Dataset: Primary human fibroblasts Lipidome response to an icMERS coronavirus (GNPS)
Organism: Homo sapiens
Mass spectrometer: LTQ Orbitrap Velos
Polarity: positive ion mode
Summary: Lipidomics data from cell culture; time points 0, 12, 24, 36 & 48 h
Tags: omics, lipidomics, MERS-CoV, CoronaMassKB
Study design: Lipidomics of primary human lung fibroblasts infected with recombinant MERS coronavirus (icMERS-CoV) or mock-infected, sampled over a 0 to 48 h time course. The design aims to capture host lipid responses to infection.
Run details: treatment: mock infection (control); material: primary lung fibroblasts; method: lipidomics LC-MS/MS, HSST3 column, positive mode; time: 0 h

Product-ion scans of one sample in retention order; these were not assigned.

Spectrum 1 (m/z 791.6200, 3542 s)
strong (>30%): 184.0727 185.0764
medium (5-30%): 186.0770
weak (<5%): 264.2676 262.2521 187.0805 124.9994 265.2711

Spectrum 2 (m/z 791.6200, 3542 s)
strong (>30%): 184.1027 611.7174 185.1146 186.0937
medium (5-30%): 629.7271 610.7344 264.3314 262.3181 613.7500
weak (<5%): 748.5161

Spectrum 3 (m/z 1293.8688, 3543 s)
strong (>30%): 1090.9637 604.7118
medium (5-30%): 1276.0247 928.8732 1024.7103 1223.6410 1265.0385 1002.9810 586.8773 987.0011

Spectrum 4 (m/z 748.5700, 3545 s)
strong (>30%): 607.6276
medium (5-30%): 184.0619 606.6738 605.6490 608.2983
weak (<5%): 185.0706

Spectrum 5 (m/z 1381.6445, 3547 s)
strong (>30%): 1015.9257 1178.9662 815.7867 1373.3912 1363.3278 788.8502
medium (5-30%): 1345.5344 1241.0774 912.7692 1177.9473

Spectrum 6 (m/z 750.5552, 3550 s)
strong (>30%): 184.0727
medium (5-30%): 387.2883 185.0766 186.0779 609.5596 361.2728 551.3290 607.5600 364.2585 495.2599

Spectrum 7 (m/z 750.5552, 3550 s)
strong (>30%): 609.6693 364.2818 390.3739 607.6107 608.6292 732.5603 387.3698
medium (5-30%): 392.4070 183.9972 663.6486

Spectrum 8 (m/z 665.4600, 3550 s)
strong (>30%): 497.2701 553.3325 496.2667 552.3296
medium (5-30%): 609.3936 352.3915 440.2054 495.2616 551.3207 441.2100

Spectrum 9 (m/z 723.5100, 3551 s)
strong (>30%): 664.5659 663.6113 667.6528
medium (5-30%): 184.0891 599.6527 705.7749 706.5984 705.0188 185.2120 665.7129

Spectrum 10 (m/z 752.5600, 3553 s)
strong (>30%): 392.3071
medium (5-30%): 361.3084 734.6350 364.3113 392.9518 628.6271
weak (<5%): 389.4034 611.6976

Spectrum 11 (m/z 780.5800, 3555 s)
strong (>30%): 639.6488
medium (5-30%): 393.3528 392.3597 394.3507 762.6636 388.3646 390.3690
weak (<5%): 389.3505 721.5895 387.3695

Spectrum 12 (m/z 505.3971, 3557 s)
strong (>30%): 487.5175
medium (5-30%): 488.4406 469.5728 486.8384 337.3273 407.3865 421.4384 137.0665 365.3812 309.3358
